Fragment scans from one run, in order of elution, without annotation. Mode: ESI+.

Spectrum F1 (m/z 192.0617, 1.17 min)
strong (>30%): 150.922 149.970
medium (5-30%): 144.958

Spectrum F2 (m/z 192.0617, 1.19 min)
strong (>30%): 150.949 149.915 144.956
medium (5-30%): 145.996

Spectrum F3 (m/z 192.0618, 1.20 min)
strong (>30%): 150.997 149.917 145.009
medium (5-30%): 146.016
weak (<5%): 162.905 156.135 85.011

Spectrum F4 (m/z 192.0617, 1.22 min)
strong (>30%): 150.956 149.972 144.985
weak (<5%): 146.908 146.039

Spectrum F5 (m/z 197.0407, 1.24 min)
strong (>30%): 150.992
medium (5-30%): 154.947
weak (<5%): 155.932

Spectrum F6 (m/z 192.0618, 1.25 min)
strong (>30%): 150.947 149.953
medium (5-30%): 156.175 145.027
weak (<5%): 152.020 149.014 145.969 133.021

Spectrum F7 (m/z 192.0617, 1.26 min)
strong (>30%): 150.985 149.915
medium (5-30%): 151.963 145.141 122.937
weak (<5%): 146.150 119.140

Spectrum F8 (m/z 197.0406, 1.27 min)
strong (>30%): 150.953
medium (5-30%): 155.995 154.902

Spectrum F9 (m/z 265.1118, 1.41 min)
strong (>30%): 144.048 139.085 122.110
medium (5-30%): 127.054

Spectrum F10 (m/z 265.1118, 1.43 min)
strong (>30%): 144.056 139.059 127.087 122.069

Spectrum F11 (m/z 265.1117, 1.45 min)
strong (>30%): 144.014 139.055 127.058 122.058

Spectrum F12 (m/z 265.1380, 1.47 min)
strong (>30%): 144.028 139.049 127.086 122.090

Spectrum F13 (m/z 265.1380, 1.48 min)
strong (>30%): 144.068 139.063 127.087 122.108

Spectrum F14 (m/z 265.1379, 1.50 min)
strong (>30%): 139.099 127.017 122.062
medium (5-30%): 144.019

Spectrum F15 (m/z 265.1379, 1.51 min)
strong (>30%): 144.069 139.048 127.086 122.123

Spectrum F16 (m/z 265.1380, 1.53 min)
strong (>30%): 144.052 139.073 127.066 122.088

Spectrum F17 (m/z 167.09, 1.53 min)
strong (>30%): 139.124 122.113
medium (5-30%): 125.964
weak (<5%): 140.090

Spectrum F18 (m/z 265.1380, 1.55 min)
strong (>30%): 139.075 127.096 122.095
medium (5-30%): 144.072

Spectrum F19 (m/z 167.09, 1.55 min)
strong (>30%): 139.077 125.953 122.067
medium (5-30%): 140.152

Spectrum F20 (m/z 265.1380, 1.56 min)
strong (>30%): 139.082 127.067 122.032
medium (5-30%): 144.007

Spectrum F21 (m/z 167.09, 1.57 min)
strong (>30%): 139.104 125.969 122.078
medium (5-30%): 140.076
weak (<5%): 75.077

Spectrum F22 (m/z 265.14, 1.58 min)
strong (>30%): 139.055 127.100
medium (5-30%): 144.074 122.139

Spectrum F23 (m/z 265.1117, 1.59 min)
strong (>30%): 139.049 127.124
medium (5-30%): 144.032 122.103

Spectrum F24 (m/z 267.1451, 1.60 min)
strong (>30%): 239.093 237.101 122.061
medium (5-30%): 240.057 238.100 222.103 221.143 209.125 204.121 140.012 139.119 124.102 123.024
weak (<5%): 128.085

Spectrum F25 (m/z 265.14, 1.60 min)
strong (>30%): 139.083 127.082
medium (5-30%): 144.017 122.101

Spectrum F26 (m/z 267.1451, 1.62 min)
strong (>30%): 239.085 237.074 122.056
medium (5-30%): 240.107 238.156 222.053 221.152 209.121 204.080 139.091 124.065 123.034
weak (<5%): 140.077

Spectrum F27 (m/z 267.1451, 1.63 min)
strong (>30%): 239.110 237.085 122.070
medium (5-30%): 240.142 238.160 222.092 221.138 209.111 204.088 139.088 124.089
weak (<5%): 192.102 140.046 123.086

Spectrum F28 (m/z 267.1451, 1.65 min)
strong (>30%): 239.141 237.128 122.099
medium (5-30%): 240.093 238.130 222.090 221.131 209.125 139.086 124.073 123.023
weak (<5%): 204.147

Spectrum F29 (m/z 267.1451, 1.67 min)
strong (>30%): 239.099 237.035 122.084
medium (5-30%): 240.096 238.159 222.088 221.161 209.095 204.101 139.105 124.086 123.045
weak (<5%): 210.109

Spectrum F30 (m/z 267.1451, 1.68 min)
strong (>30%): 239.126 237.129 122.063
medium (5-30%): 240.100 238.154 222.140 221.101 209.129 204.103 139.028 124.075 123.091
weak (<5%): 140.072

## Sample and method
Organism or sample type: Thalassiosira pseudonana
MS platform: Thermo Scientific LTQ FT Ultra
Preparation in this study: Extracts reconstituted in 90:10 water:acetonitrile; reverse-phase Synergi Fusion-RP column; LTQ FT Ultra, ESI positive, m/z 100-1000.
Study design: The study characterizes dissolved organic matter produced by the diatom Thalassiosira pseudonana using untargeted metabolomics. It profiles both intracellular (endo) and extracellular (exo) metabolites.
Extract: 90:10 water:acetonitrile
Method: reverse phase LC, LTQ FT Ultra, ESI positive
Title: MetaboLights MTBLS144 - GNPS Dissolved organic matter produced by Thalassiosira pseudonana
